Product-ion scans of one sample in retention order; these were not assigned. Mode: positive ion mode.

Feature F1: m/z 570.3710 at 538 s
strong (>30%): 570.366
medium (5-30%): 377.219 568.429
weak (<5%): 166.088 177.118

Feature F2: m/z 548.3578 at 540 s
strong (>30%): 548.353
medium (5-30%): 133.086 144.073 545.848
weak (<5%): 421.240

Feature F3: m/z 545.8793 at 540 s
strong (>30%): 166.091 177.115 221.135 289.170 333.186 378.232

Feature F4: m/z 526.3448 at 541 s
strong (>30%): 526.339
medium (5-30%): 166.086 523.331 524.390
weak (<5%): 523.829 524.331

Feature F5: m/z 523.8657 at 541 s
strong (>30%): 133.088 144.075 333.192 400.266

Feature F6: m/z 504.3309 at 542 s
strong (>30%): 504.327
medium (5-30%): 166.090 333.191
weak (<5%): 144.078 177.115

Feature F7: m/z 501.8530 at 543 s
strong (>30%): 144.073 166.089 177.110 333.185 419.216

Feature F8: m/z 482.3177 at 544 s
strong (>30%): 482.315
medium (5-30%): 133.087 177.113 479.311 479.802 480.310
weak (<5%): 144.078 333.183 377.206

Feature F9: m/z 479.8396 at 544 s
strong (>30%): 133.084 144.077 333.193 375.199 377.212

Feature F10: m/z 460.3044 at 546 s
strong (>30%): 460.300
medium (5-30%): 133.083 177.112 457.300 457.786

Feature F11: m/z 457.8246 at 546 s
strong (>30%): 177.112 221.139 333.190 435.275

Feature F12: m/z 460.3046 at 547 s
strong (>30%): 460.300
medium (5-30%): 144.073

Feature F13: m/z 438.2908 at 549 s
strong (>30%): 438.288
medium (5-30%): 435.273 435.785

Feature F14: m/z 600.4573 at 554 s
strong (>30%): 600.452
medium (5-30%): 221.080 365.195

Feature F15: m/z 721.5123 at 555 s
strong (>30%): 721.503
weak (<5%): 687.428

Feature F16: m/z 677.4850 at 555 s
strong (>30%): 677.480

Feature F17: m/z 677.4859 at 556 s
strong (>30%): 677.480

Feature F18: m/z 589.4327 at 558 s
strong (>30%): 589.428

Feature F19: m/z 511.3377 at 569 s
strong (>30%): 511.334
medium (5-30%): 177.114 508.302 508.816

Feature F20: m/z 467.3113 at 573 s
strong (>30%): 467.310
medium (5-30%): 464.803

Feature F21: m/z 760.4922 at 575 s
strong (>30%): 760.488
medium (5-30%): 133.086 166.091 221.138 377.209
weak (<5%): 144.073 177.112 289.156 421.237 757.488 758.003 758.487

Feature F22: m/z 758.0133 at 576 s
strong (>30%): 133.086 144.076 166.090 177.109 188.105 210.119 243.128 377.214 419.231 421.242 422.244

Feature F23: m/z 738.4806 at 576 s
strong (>30%): 738.475
weak (<5%): 133.084 166.090 177.114 188.105 199.091 210.111 333.187 334.203 375.196 421.239 455.348 701.391 735.515

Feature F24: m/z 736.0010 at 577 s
strong (>30%): 133.085 144.076 166.091 177.110
medium (5-30%): 115.076 117.092 188.100 210.116 221.137 232.128 276.160 333.191 375.190 378.225

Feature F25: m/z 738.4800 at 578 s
strong (>30%): 738.473
weak (<5%): 133.086 144.073 166.087 177.109 188.102 221.141 333.194 377.215 421.244 735.521

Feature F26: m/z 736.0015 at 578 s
strong (>30%): 133.085 166.089 177.113 188.100 210.113

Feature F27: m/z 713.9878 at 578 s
strong (>30%): 133.085 144.076 166.087 177.112 188.099 210.116 221.134 333.190 357.334 377.209 443.292
medium (5-30%): 225.253 378.212 465.261

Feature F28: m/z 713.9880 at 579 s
strong (>30%): 133.084 144.076 166.090 177.113 188.102 210.114 232.126 254.139 333.184 377.218 421.237 463.249
medium (5-30%): 427.305

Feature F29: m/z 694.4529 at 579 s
strong (>30%): 694.447
weak (<5%): 133.085 144.077 166.088 177.111 188.101 210.110 289.161 333.186 377.216 378.220 421.242 691.496 692.492

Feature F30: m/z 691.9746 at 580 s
strong (>30%): 133.086 144.076 166.087 177.112 188.101 210.115 221.139 232.126 289.162 333.187 377.212
medium (5-30%): 375.194 421.237 457.301

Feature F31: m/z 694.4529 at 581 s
strong (>30%): 694.449
weak (<5%): 133.086 144.077 166.092 177.112 188.104 254.141 333.189 377.216 507.270 691.497 691.938 692.457 692.511

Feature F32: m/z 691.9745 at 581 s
strong (>30%): 117.089 133.085 144.076 166.091 177.112 333.191 377.218
medium (5-30%): 102.067 134.090 188.101 210.115 375.201 419.229 485.353

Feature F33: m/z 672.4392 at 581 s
strong (>30%): 672.437
weak (<5%): 133.087 144.077 166.088 177.109 188.101 232.124 243.114 289.163 333.181 377.215 421.240 507.279 670.425

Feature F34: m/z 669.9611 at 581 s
strong (>30%): 133.086 144.076 166.090 177.114 188.102 221.139
medium (5-30%): 122.064 232.128 287.145 289.168 377.214 419.222 421.245 657.359

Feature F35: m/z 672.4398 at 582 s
strong (>30%): 672.436
weak (<5%): 133.083 134.091 144.076 166.091 177.111 178.114 188.100 210.114 221.138 333.189 377.215 421.241 669.933

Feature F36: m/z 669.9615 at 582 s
strong (>30%): 133.086 144.075 166.090 177.112 188.102 333.190 375.197 377.215
medium (5-30%): 155.096 210.115 221.137 289.156 421.241 485.349

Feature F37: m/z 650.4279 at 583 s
strong (>30%): 650.423
medium (5-30%): 647.464
weak (<5%): 133.087 166.089 177.109 188.100 210.111 221.139 289.159 333.188 377.213 419.226 647.929 648.471

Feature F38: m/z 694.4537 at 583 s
strong (>30%): 691.495 692.500 694.446
medium (5-30%): 144.076 177.117 650.425
weak (<5%): 651.420

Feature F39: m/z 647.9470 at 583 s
strong (>30%): 133.085 144.076 166.090 177.112 188.101 210.114 333.189 377.214
medium (5-30%): 155.095 221.140 289.164 413.290 421.245 443.304

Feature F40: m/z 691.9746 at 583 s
strong (>30%): 133.087 177.111 650.416 650.919 651.912

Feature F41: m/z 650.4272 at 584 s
strong (>30%): 650.424
weak (<5%): 117.091 131.069 133.085 144.075 166.089 177.112 188.105 221.137 289.162 333.190 421.246 647.471 648.472

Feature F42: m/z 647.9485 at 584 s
strong (>30%): 133.086 144.077 166.089 177.113 188.101 210.115 221.135 377.215
medium (5-30%): 232.130 289.164 333.190 375.200 419.226 421.245

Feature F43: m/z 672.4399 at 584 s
strong (>30%): 672.437
medium (5-30%): 133.086 144.077 177.112 333.190 421.242

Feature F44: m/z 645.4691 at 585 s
strong (>30%): 133.086 144.077 177.111 188.105
medium (5-30%): 102.064 166.089 175.096 199.118 210.111 221.134 333.193 377.214 421.240 457.307

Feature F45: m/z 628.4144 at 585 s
strong (>30%): 628.412
weak (<5%): 133.085 144.076 166.090 177.111 188.101 210.116 333.191 377.217 378.220 399.266 421.239 441.327 625.918

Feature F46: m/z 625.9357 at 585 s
strong (>30%): 133.086 144.077 166.090 177.113 188.103 221.139 333.189 377.214
medium (5-30%): 117.088 289.159 331.174 378.214 471.333 613.341

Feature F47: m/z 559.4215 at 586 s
strong (>30%): 559.421
weak (<5%): 215.109

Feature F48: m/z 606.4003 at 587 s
strong (>30%): 606.399
medium (5-30%): 603.449 604.451
weak (<5%): 133.087 144.076 166.091 177.113 221.142 289.168 377.214 378.218 420.233 421.243 427.311

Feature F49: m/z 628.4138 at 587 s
strong (>30%): 628.411
weak (<5%): 133.083 144.076 166.089 177.113 188.104 221.137 283.259 289.172 311.297 333.191 377.214 421.241 441.326

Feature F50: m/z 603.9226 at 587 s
strong (>30%): 133.087 144.077 166.090 175.101 177.113 188.103 289.166 333.193 375.201 377.215 419.229 421.240
medium (5-30%): 221.140 471.331

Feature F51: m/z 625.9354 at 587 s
strong (>30%): 133.087 144.076 166.091 188.105 333.190 377.216
medium (5-30%): 178.116

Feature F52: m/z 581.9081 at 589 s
strong (>30%): 133.086 144.076 166.090 177.112 221.137 333.191 377.217
medium (5-30%): 178.116 222.141 419.224 421.242 499.363 501.351 569.310

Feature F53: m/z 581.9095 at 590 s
strong (>30%): 133.086 144.077 166.090 177.112 188.104 377.215
medium (5-30%): 232.120 289.167 333.186 421.242 429.285 463.252 525.289 569.320

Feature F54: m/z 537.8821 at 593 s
strong (>30%): 133.086 144.077 166.090 177.111 188.104 221.139 333.186 377.218 419.220 525.289
medium (5-30%): 334.193 421.236 455.326 471.333

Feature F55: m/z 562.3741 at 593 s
strong (>30%): 559.419 560.420 562.370
medium (5-30%): 133.086
weak (<5%): 144.078 166.094 177.112 333.182 441.319

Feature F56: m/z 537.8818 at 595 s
strong (>30%): 133.087 144.075 166.089 177.113 188.106 221.139 333.186 377.213 413.286

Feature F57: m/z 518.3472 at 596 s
strong (>30%): 515.391 518.344
medium (5-30%): 144.078 166.089 333.187 377.211 441.353 516.395
weak (<5%): 133.085

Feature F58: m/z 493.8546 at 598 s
strong (>30%): 133.086 144.075 289.165 331.179 333.192 377.210 378.209 421.254 457.310 481.270

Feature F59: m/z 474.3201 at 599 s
strong (>30%): 474.317
medium (5-30%): 133.088 177.114 471.363 472.369
weak (<5%): 144.074

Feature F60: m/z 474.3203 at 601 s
strong (>30%): 471.366 474.317
medium (5-30%): 472.374

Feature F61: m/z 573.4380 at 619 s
strong (>30%): 573.435
weak (<5%): 295.306

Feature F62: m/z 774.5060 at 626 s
strong (>30%): 774.501
medium (5-30%): 133.084 144.076 166.087 177.110 210.124 421.239
weak (<5%): 188.105 333.183

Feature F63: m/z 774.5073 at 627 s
strong (>30%): 774.504
medium (5-30%): 133.085 166.091 188.103 210.116
weak (<5%): 144.076 177.110 333.188

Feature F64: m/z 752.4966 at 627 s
strong (>30%): 752.490
medium (5-30%): 133.088 144.075 166.092
weak (<5%): 177.111 188.103 210.112 221.137 377.214

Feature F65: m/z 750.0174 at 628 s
strong (>30%): 133.086 144.078 166.088 177.113 188.104 210.117 221.141 232.127 333.187 377.215
medium (5-30%): 513.371 525.288

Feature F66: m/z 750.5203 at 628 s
strong (>30%): 133.087 144.073 166.090 177.111 188.102 221.138
medium (5-30%): 117.094 210.116 254.140 314.746 421.238

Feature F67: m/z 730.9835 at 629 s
strong (>30%): 730.977
medium (5-30%): 166.090 177.111 188.104 210.115 377.215
weak (<5%): 133.084 144.077 221.137 232.128

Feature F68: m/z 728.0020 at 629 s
strong (>30%): 133.086 144.076 166.090 177.110 188.103 333.190
medium (5-30%): 134.085 210.111 221.134 232.126 254.139 287.151 377.215 378.212

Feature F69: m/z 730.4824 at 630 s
strong (>30%): 730.474
weak (<5%): 133.086 144.078 166.087 177.114 188.105 210.119 265.167 333.183 375.199 377.216 419.226 421.239 457.316

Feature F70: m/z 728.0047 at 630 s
strong (>30%): 133.085 144.075 166.088 177.112 188.100 210.115 377.219 485.344
medium (5-30%): 175.096 221.135 287.143 333.190 421.232 557.401

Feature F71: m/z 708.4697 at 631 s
strong (>30%): 708.463
medium (5-30%): 133.084 144.076
weak (<5%): 166.088 177.111 188.105 210.110 232.125 377.211

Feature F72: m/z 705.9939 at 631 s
strong (>30%): 133.085 144.077 166.090 177.113 188.102 210.111 221.136 377.214
medium (5-30%): 333.190 419.229 421.244 613.332 658.373 701.389

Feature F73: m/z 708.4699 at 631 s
strong (>30%): 708.464
weak (<5%): 133.085 144.076 166.089 177.111 188.104 210.114 221.139 331.175 333.188 377.211 421.245 471.343 701.380

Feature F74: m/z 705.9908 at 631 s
strong (>30%): 133.087 144.077 166.089 177.111 188.102 210.117 221.137 232.131 333.189 377.216
medium (5-30%): 134.089 265.165 421.237 455.330

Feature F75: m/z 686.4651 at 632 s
strong (>30%): 133.086 144.079 166.089 177.112 188.103 221.142 232.131 334.189 377.216 543.371
medium (5-30%): 421.242 465.269

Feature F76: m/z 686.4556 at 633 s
strong (>30%): 686.450
weak (<5%): 122.062 133.085 144.076 166.089 177.110 188.102 210.111 221.137 333.184 377.216 378.212 419.225 421.239

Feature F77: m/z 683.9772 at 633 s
strong (>30%): 133.085 144.075 166.089 177.111 188.102 210.113 221.137 333.183 377.213 421.246
medium (5-30%): 117.092 232.129 375.197 471.324

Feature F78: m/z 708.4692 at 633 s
strong (>30%): 708.462
medium (5-30%): 166.088
weak (<5%): 133.086 144.079 177.111 210.116 377.209

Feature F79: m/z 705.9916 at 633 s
strong (>30%): 133.085 144.076 166.088 177.113 188.100
medium (5-30%): 210.113 221.136 377.212 703.492

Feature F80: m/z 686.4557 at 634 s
strong (>30%): 686.448
medium (5-30%): 133.086 144.075
weak (<5%): 166.088 177.111 188.100 210.115 221.139 232.132 289.163 333.185 377.212 378.219 499.371

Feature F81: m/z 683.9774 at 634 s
strong (>30%): 133.085 144.075 177.110 178.113 188.104 210.113 221.137 333.187
medium (5-30%): 166.087 335.199 377.215 419.227 421.237 465.258

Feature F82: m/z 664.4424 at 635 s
strong (>30%): 664.434
medium (5-30%): 144.074
weak (<5%): 133.085 166.089 177.110 188.099 210.114 221.136 333.187 377.212 421.241 422.244 501.336 569.307

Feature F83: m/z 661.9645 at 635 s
strong (>30%): 133.085 144.075 166.088 177.111 188.101 221.138 377.214
medium (5-30%): 134.088 210.116 276.150 333.187 421.239 463.249 485.340

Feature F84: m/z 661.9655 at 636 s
strong (>30%): 133.084 144.076 166.088 177.110 333.188 377.212 659.467
medium (5-30%): 102.068 188.102 210.115 221.138 421.240 471.320 613.336

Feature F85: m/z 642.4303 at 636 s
strong (>30%): 642.422
medium (5-30%): 166.088
weak (<5%): 133.084 144.077 177.112 188.100 210.115 221.133 222.143 333.185 377.210 419.227 421.238 513.377

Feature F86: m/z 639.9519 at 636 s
strong (>30%): 133.086 144.074 166.086 177.111 221.138
medium (5-30%): 124.081 188.102 210.113 333.188 377.212 421.240 455.330 471.328 551.297

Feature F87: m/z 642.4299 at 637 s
strong (>30%): 642.426
weak (<5%): 133.086 144.077 166.088 177.112 221.138 333.186 334.196 377.215 419.224 421.239 463.252 471.331 569.321

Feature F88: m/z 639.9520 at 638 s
strong (>30%): 133.086 144.076 166.089 177.114 188.104 210.115 221.136 333.190 377.214
medium (5-30%): 117.088 134.091 419.226 421.240 457.313

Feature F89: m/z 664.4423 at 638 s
strong (>30%): 664.437
medium (5-30%): 144.076
weak (<5%): 210.117 377.206 422.253

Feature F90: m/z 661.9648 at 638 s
strong (>30%): 133.087 144.077 166.088 177.110 377.220 620.927 659.467

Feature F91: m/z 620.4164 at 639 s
strong (>30%): 620.414
weak (<5%): 133.086 134.090 144.077 166.089 177.112 188.103 210.117 333.190 377.212 378.226 421.239 543.393 613.344

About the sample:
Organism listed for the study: Homo sapiens
Acquired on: maXis
Health: no asthma
Material: child mattress dust
Project: Mattress Dust
